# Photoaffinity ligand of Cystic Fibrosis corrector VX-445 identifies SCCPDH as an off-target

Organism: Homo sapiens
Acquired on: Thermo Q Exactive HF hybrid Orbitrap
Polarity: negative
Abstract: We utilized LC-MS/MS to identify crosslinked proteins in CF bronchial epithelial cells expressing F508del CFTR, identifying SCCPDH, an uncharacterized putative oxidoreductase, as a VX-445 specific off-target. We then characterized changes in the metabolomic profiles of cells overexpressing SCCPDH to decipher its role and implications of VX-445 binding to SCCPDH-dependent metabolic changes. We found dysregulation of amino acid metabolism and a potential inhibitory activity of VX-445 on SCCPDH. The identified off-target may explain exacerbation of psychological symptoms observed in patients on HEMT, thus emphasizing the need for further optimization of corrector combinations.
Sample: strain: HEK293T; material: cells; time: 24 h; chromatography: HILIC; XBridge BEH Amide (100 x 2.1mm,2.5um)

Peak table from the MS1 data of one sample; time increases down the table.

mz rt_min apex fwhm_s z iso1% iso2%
314.906 8.67 1.9e5 14 - - -
347.040 8.67 1.1e5 6 - - -
532.842 8.67 6.3e4 11 - - -
112.985 8.70 2.0e5 4 - - -
313.045 8.72 9.2e4 6 1 9 -
196.894 8.72 1.4e5 7 - - -
216.928 8.72 1.2e5 32 - - -
411.021 8.72 4.2e4 5 - - -
152.002 8.73 5.4e4 5 - - -
198.918 8.73 3.5e4 24 - - -
88.040 8.73 2.9e4 8 - - -
434.865 8.74 4.2e4 13 - - -
275.089 8.75 6.6e4 5 - - -
336.888 8.76 4.1e4 27 - - -
211.001 8.76 3.0e4 7 - - -
231.932 8.78 1.5e5 89 - - -
326.989 8.79 6.4e4 6 - - -
229.012 8.80 2.1e5 7 1 6 -
219.062 8.81 5.9e4 5 - - -
318.077 8.83 2.5e4 5 - - -
291.944 8.85 5.7e4 6 1 9 43
164.956 8.87 5.5e4 86 - - -
246.073 8.87 7.4e4 4 1 9 -
112.985 8.88 2.2e5 11 - - -
321.131 8.91 8.8e4 5 1 13 -
426.013 8.92 4.2e4 5 - - -
419.108 8.92 2.7e4 5 - - -
253.050 8.92 2.9e4 5 - - -
112.985 8.93 2.1e5 5 - - -
273.039 8.95 6.3e4 12 - - -
174.040 8.96 4.1e4 13 - - -
132.867 8.97 7.8e4 27 - - -
398.026 9.00 6.5e4 7 1 10 -
405.092 9.04 1.5e5 5 1 12 -
184.985 9.07 3.2e4 8 - - -
131.082 9.10 1.1e5 2 - - -
93.046 9.10 2.9e4 8 - - -
274.021 9.10 2.3e4 9 - - -
116.928 9.11 1.4e5 27 - - -
252.039 9.12 5.2e4 8 - - -
176.935 9.12 8.5e4 7 - - -
271.082 9.13 2.4e4 5 - - -
391.041 9.13 2.5e4 6 - - -
112.985 9.13 2.1e5 12 - - -
210.028 9.13 9.1e4 9 - - -
191.019 9.14 2.0e5 18 - - -
131.082 9.14 1.6e5 4 - - -
467.035 9.14 2.8e4 7 - - -
247.057 9.17 1.9e5 5 - - -
229.047 9.17 6.3e4 5 - - -
280.104 9.17 2.6e4 6 1 20 -
231.028 9.19 5.9e4 6 1 9 -
450.174 9.19 5.4e4 5 1 20 -
274.105 9.24 3.0e4 5 1 12 -
322.045 9.25 1.8e5 7 1 11 -
174.956 9.26 1.4e5 30 - - -
420.022 9.27 4.6e4 7 - - -
338.989 9.27 2.3e4 6 - - -
278.994 9.27 2.3e4 7 - - -
241.012 9.28 1.0e5 5 - - -
460.028 9.29 4.0e4 7 - - -
422.088 9.30 7.5e4 6 1 17 -
174.956 9.31 1.5e5 2 - - -
378.982 9.33 2.7e4 24 - - -
195.051 9.34 1.7e5 3 - - -
194.946 9.34 1.5e5 14 - - -
176.936 9.34 8.7e4 36 - - -
135.029 9.34 2.9e4 6 - - -
174.956 9.35 1.5e5 1 - - -
213.085 9.35 2.7e4 6 - - -
115.003 9.35 4.3e4 8 - - -
195.051 9.35 1.8e5 3 - - -
116.928 9.35 1.7e5 19 - - -
112.985 9.36 2.1e5 23 - - -
171.006 9.38 9.7e4 5 - - -
225.099 9.38 3.0e4 6 - - -
392.013 9.40 2.7e4 5 - - -
131.082 9.44 4.0e4 7 - - -
371.015 9.45 4.5e4 6 - - -
174.956 9.45 1.8e5 15 - - -
187.941 9.45 3.5e4 86 - - -
476.959 9.46 2.3e4 22 - - -
220.988 9.47 2.2e4 46 - - -
94.005 9.48 2.5e4 179 - - -
357.000 9.49 9.0e4 27 - - -
334.126 9.49 3.3e4 4 1 17 -
258.039 9.52 1.8e5 5 1 6 -
549.168 9.59 3.1e4 6 1 26 -
194.946 9.60 1.5e5 23 - - -
784.153 9.61 3.0e4 7 1 29 -
348.001 9.63 2.3e4 5 - - -
174.956 9.63 1.8e5 4 - - -
132.867 9.63 7.0e4 20 - - -
289.033 9.65 1.5e5 8 1 8 -
387.011 9.65 3.4e4 10 - - -
134.047 9.73 8.5e4 4 - - -
228.028 9.74 3.0e4 8 - - -
174.956 9.75 1.9e5 6 - - -
133.014 9.75 1.7e5 11 - - -
134.047 9.76 1.1e5 24 1 7 -
133.014 9.77 1.7e5 12 - - -
174.956 9.77 1.9e5 1 - - -
342.088 9.78 2.0e5 8 1 21 5
112.985 9.79 2.2e5 31 - - -
174.956 9.83 2.0e5 3 - - -
391.148 9.84 2.2e4 5 - - -
194.946 9.84 1.3e5 13 - - -
176.935 9.85 6.8e4 14 - - -
91.030 9.85 3.0e4 97 - - -
174.956 9.86 1.9e5 2 - - -
275.125 9.88 1.7e5 6 1 11 -
158.978 9.89 6.9e4 47 - - -
373.102 9.89 3.1e4 6 1 16 -
116.928 9.90 1.5e5 23 - - -
95.025 9.91 3.1e4 141 - - -
261.109 9.93 9.0e4 6 - - -
449.153 9.94 4.0e4 5 1 20 -
354.062 9.95 1.1e5 5 1 10 -
90.010 9.95 6.1e4 48 - - -
858.058 9.95 3.0e4 7 1 29 -
106.041 9.96 6.0e4 2 - - -
730.091 9.97 4.7e4 7 - - -
475.091 9.97 4.5e4 6 - - -
782.063 9.97 4.3e4 6 - - -
711.092 9.97 3.8e4 4 1 32 -
760.081 9.98 2.2e5 6 1 23 7
112.937 9.98 1.2e5 3 - - -
662.605 9.98 4.1e4 4 - - -
993.660 9.98 2.2e4 3 2 78 -
73.569 9.99 6.4e4 6 - - -
290.968 10.01 2.4e4 6 - - -
319.044 10.03 8.0e4 6 - - -
884.172 10.03 6.6e4 4 1 40 -
134.027 10.03 3.0e4 6 - - -
133.014 10.04 1.9e5 6 - - -
195.051 10.04 1.5e5 11 - - -
320.986 10.04 2.2e4 5 - - -
357.000 10.05 6.0e4 9 - - -
443.128 10.05 2.4e4 4 - - -
243.042 10.06 7.2e4 7 - - -
481.090 10.06 2.8e4 5 - - -
111.008 10.06 2.5e4 6 - - -
341.019 10.07 4.9e4 7 - - -
174.956 10.10 2.3e5 2 - - -
453.019 10.10 2.2e4 6 - - -
158.978 10.10 7.9e4 10 - - -
104.025 10.11 4.1e4 139 - - -
91.030 10.11 3.1e4 22 - - -
174.956 10.16 2.4e5 3 - - -
106.041 10.16 6.8e4 3 - - -
112.985 10.17 1.9e5 2 - - -
174.956 10.18 2.3e5 2 - - -
112.985 10.18 2.0e5 11 - - -
216.928 10.19 4.9e4 12 - - -
533.106 10.20 3.6e4 6 - - -
412.883 10.20 2.2e4 13 - - -
174.956 10.21 2.4e5 3 - - -
132.867 10.22 6.0e4 13 - - -
338.067 10.23 3.5e4 5 1 13 -
134.864 10.23 3.3e4 12 - - -
174.956 10.24 2.4e5 2 - - -
314.906 10.24 3.7e4 13 - - -
445.054 10.26 2.2e4 5 1 17 -
174.956 10.28 2.4e5 2 - - -
558.065 10.28 9.1e4 6 1 16 -
158.978 10.29 2.0e5 11 - - -
134.047 10.29 7.3e4 24 - - -
225.897 10.34 2.3e4 3 - - -
235.926 10.35 1.2e5 12 - - -
226.966 10.35 4.8e4 9 1 14 -
175.968 10.35 3.8e4 6 - - -
289.949 10.35 1.0e5 3 1 26 28
207.931 10.35 3.2e4 5 - - -
392.906 10.35 2.6e4 6 - - -
340.947 10.35 2.3e4 6 1 32 34
500.920 10.35 7.7e4 4 - - -
262.930 10.35 7.0e4 3 1 30 50
501.921 10.35 4.8e4 4 - - -
502.917 10.35 4.1e4 4 1 36 -
112.985 10.36 1.6e5 6 - - -
132.980 10.36 1.2e5 3 - - -
288.937 10.36 4.5e4 10 - - -
100.933 10.37 1.1e5 3 - - -
164.944 10.37 1.0e5 11 1 14 14
173.926 10.37 6.9e4 8 - - -
129.936 10.37 4.7e4 7 - - -
304.909 10.37 3.9e4 7 - - -
210.950 10.38 1.2e5 10 1 15 -
387.940 10.38 9.9e4 6 - - -
244.964 10.38 2.9e4 6 - - -
388.937 10.38 1.1e5 6 1 27 -
86.994 10.38 5.5e4 7 - - -
148.949 10.38 4.9e4 8 1 18 -
393.512 10.39 4.3e4 5 2 52 -
404.496 10.39 3.9e4 4 2 49 -
362.507 10.39 2.8e4 2 - - -
116.928 10.39 1.7e5 1 - - -
131.984 10.39 1.2e5 8 1 13 -
276.954 10.39 3.9e4 6 - - -
427.499 10.39 2.5e4 4 - - -
336.521 10.39 1.2e5 5 2 35 -
617.060 10.39 9.5e4 4 1 33 -
275.957 10.39 6.4e4 6 - - -
278.925 10.39 5.9e4 8 - - -
370.509 10.39 5.7e4 5 2 45 -
788.032 10.39 4.6e4 4 1 52 40
100.933 10.40 1.3e5 4 - - -
106.041 10.40 6.9e4 2 - - -
102.988 10.40 6.8e4 8 1 16 -
144.923 10.40 3.2e4 12 - - -
99.926 10.40 2.7e4 10 - - -
506.876 10.40 2.7e4 5 1 53 49
609.084 10.40 2.6e4 6 - - -
117.928 10.40 2.5e4 21 - - -
278.915 10.40 1.4e5 4 1 25 -
651.048 10.40 2.2e4 4 - - -
210.940 10.41 1.5e5 4 - - -
617.562 10.41 4.7e4 4 2 68 -
262.903 10.41 4.6e4 4 - - -
392.896 10.41 4.4e4 4 1 41 62
120.944 10.41 3.5e4 5 - - -
194.927 10.41 3.4e4 2 - - -
192.939 10.41 3.3e4 12 - - -
726.013 10.41 2.3e4 5 - - -
116.928 10.41 1.8e5 3 - - -
136.939 10.41 6.7e4 4 1 19 20
98.964 10.41 3.9e4 5 - - -
337.520 10.42 2.2e4 2 - - -
280.913 10.42 3.8e4 5 - - -
120.954 10.42 3.4e4 9 - - -
97.959 10.42 3.4e4 5 - - -
628.044 10.42 2.3e4 3 1 57 -
396.489 10.42 2.8e4 4 - - -
704.043 10.42 2.7e4 5 - - -
262.912 10.42 2.4e4 8 - - -
115.920 10.43 3.5e4 15 - - -
106.041 10.44 6.6e4 1 - - -
100.933 10.45 1.0e5 4 - - -
349.054 10.46 2.6e4 6 - - -
116.928 10.47 1.8e5 3 - - -
202.072 10.49 2.4e4 13 - - -
248.078 10.50 3.0e4 13 - - -
116.928 10.50 1.5e5 3 - - -
114.988 10.53 9.8e4 2 - - -
116.928 10.55 1.3e5 3 - - -
259.023 10.57 2.0e5 7 1 7 -
91.030 10.60 2.7e4 17 - - -
132.867 10.60 5.1e4 9 - - -
232.932 10.62 2.5e4 16 - - -
112.985 10.63 1.8e5 7 - - -
78.959 10.65 2.2e5 9 - - -
112.985 10.67 1.8e5 3 - - -
132.867 10.68 5.7e4 3 - - -
216.928 10.68 3.0e4 29 - - -
194.946 10.69 4.1e4 8 - - -
132.867 10.70 5.7e4 2 - - -
116.928 10.71 1.2e5 4 - - -
112.985 10.71 1.8e5 2 - - -
100.933 10.71 4.3e4 30 - - -
191.019 10.73 1.6e5 3 - - -
587.031 10.73 4.3e4 8 - - -
134.047 10.74 5.8e4 18 - - -
567.054 10.74 5.1e4 7 - - -
195.051 10.74 4.0e4 31 - - -
685.010 10.75 2.5e4 8 1 20 -
196.894 10.76 3.8e4 22 - - -
425.081 10.76 8.2e4 6 1 13 9
191.019 10.77 1.7e5 8 - - -
90.010 10.77 6.1e4 11 - - -
231.932 10.79 5.0e4 27 - - -
78.959 10.81 2.4e5 15 - - -
132.867 10.81 5.4e4 7 - - -
109.040 10.81 3.5e4 33 - - -
158.978 10.82 1.7e5 2 - - -
96.960 10.82 8.8e4 6 - - -
116.928 10.83 1.3e5 14 - - -
176.936 10.84 2.9e4 29 - - -
112.985 10.85 2.0e5 10 - - -
158.978 10.86 1.5e5 2 - - -
536.070 10.86 2.7e4 6 1 19 -
104.025 10.88 4.0e4 26 - - -
132.867 10.88 5.5e4 5 - - -
158.978 10.89 1.3e5 1 - - -
134.047 10.90 5.2e4 4 - - -
107.025 10.90 4.8e4 29 1 6 -
164.957 10.90 3.1e4 31 - - -
353.005 10.91 5.4e4 6 1 7 -
191.019 10.92 1.8e5 3 - - -
194.946 10.93 4.8e4 17 - - -
588.076 10.94 1.1e5 6 1 16 5
90.010 10.94 5.5e4 7 - - -
146.961 10.95 5.0e4 21 - - -
191.019 10.95 2.4e5 3 - - -
78.959 10.96 2.2e5 2 - - -
133.014 10.96 4.1e4 28 - - -
709.124 10.96 2.5e4 7 - - -
112.985 10.98 1.8e5 3 - - -
89.024 10.98 2.4e5 1 - - -
633.128 10.98 2.8e4 6 1 24 -
524.940 10.99 3.9e4 63 - - -
146.961 10.99 5.4e4 3 - - -
116.928 11.00 1.1e5 2 - - -
194.946 11.00 4.6e4 4 - - -
78.959 11.02 2.2e5 8 - - -
116.928 11.02 1.1e5 3 - - -
402.995 11.03 5.3e4 40 - - -
89.024 11.03 2.3e5 4 - - -
112.985 11.04 1.8e5 4 - - -
426.023 11.05 1.5e5 53 - - -
106.041 11.05 4.2e4 5 - - -
158.978 11.07 9.5e4 2 - - -
146.961 11.08 2.0e5 2 - - -
116.928 11.10 8.9e4 3 - - -
109.040 11.10 3.5e4 7 - - -
134.047 11.11 6.2e4 15 - - -
190.928 11.11 5.1e4 34 - - -
178.949 11.12 8.0e4 3 - - -
107.025 11.12 4.7e4 11 - - -
118.966 11.13 7.3e4 3 - - -
158.978 11.13 9.0e4 1 1 4 -
89.024 11.14 2.3e5 5 - - -
78.959 11.14 1.9e5 7 - - -
90.010 11.14 5.6e4 6 - - -
176.960 11.14 4.9e4 4 - - -
564.831 11.14 3.3e4 7 - - -
176.952 11.15 2.9e4 9 - - -
91.030 11.15 2.8e4 27 - - -
178.949 11.15 9.1e4 7 - - -
158.978 11.15 8.9e4 3 - - -
164.927 11.15 4.3e4 21 - - -
132.867 11.15 4.3e4 8 - - -
434.872 11.15 8.0e4 7 - - -
310.880 11.15 6.9e4 14 - - -
104.025 11.15 3.8e4 22 - - -
116.928 11.16 7.6e4 2 - - -
176.960 11.16 5.4e4 1 - - -
502.860 11.16 3.0e4 8 - - -
226.928 11.16 9.4e4 22 - - -
90.010 11.16 5.9e4 2 - - -
208.917 11.16 4.1e4 18 - - -
78.959 11.17 1.8e5 2 - - -
175.959 11.17 1.4e5 11 - - -
372.902 11.17 3.9e4 14 - - -
95.025 11.17 3.3e4 63 - - -
440.838 11.17 4.1e4 10 - - -
106.041 11.18 7.9e4 2 - - -
91.030 11.18 2.7e4 17 - - -
242.944 11.19 3.4e4 41 - - -
107.025 11.19 4.5e4 3 1 8 -
378.868 11.20 2.5e4 18 - - -
106.041 11.22 4.5e4 1 - - -
109.040 11.22 3.4e4 3 - - -
132.867 11.23 4.5e4 5 - - -
107.025 11.24 4.3e4 3 - - -
116.025 11.25 2.9e4 235 - - -
134.047 11.26 5.9e4 11 - - -
118.966 11.26 4.5e4 11 - - -
107.025 11.27 4.3e4 2 - - -
248.910 11.27 3.3e4 92 - - -
78.959 11.28 2.0e5 6 - - -
116.928 11.29 9.7e4 6 - - -
338.989 11.29 1.7e5 9 - - -
146.961 11.31 1.7e5 1 - - -
109.040 11.32 3.7e4 12 - - -
158.978 11.33 6.7e4 4 - - -
190.928 11.33 4.3e4 2 - - -
112.985 11.33 1.8e5 10 - - -
191.019 11.33 6.0e4 8 - - -
146.961 11.33 1.7e5 3 - - -
524.930 11.35 2.3e4 173 - - -
547.958 11.35 8.9e4 289 - - -
116.928 11.36 1.1e5 4 - - -
106.041 11.36 6.5e4 1 - - -
742.071 11.37 3.4e4 7 - - -
146.961 11.38 1.4e5 8 - - -
107.025 11.39 4.6e4 9 - - -
89.024 11.40 2.3e5 7 - - -
604.072 11.41 1.3e5 6 1 17 6
90.010 11.41 5.7e4 5 - - -
100.933 11.43 3.3e4 14 - - -
134.047 11.46 5.8e4 11 - - -
190.928 11.46 4.2e4 7 - - -
90.010 11.48 5.7e4 5 - - -
109.040 11.48 3.2e4 7 - - -
158.978 11.49 5.6e4 4 - - -
91.030 11.49 2.5e4 3 - - -
132.867 11.52 4.2e4 8 - - -
190.928 11.54 4.7e4 7 - - -
90.010 11.54 5.5e4 3 - - -
116.928 11.55 1.1e5 10 - - -
158.978 11.56 5.4e4 2 - - -
112.985 11.57 1.8e5 5 - - -
369.000 11.57 2.5e4 17 - - -
89.025 11.58 2.4e5 6 - - -
78.959 11.58 1.8e5 12 - - -
116.928 11.58 1.1e5 1 - - -
90.010 11.59 5.4e4 6 - - -
132.867 11.59 4.2e4 2 - - -
158.978 11.59 5.4e4 9 - - -
107.025 11.59 4.8e4 13 - - -
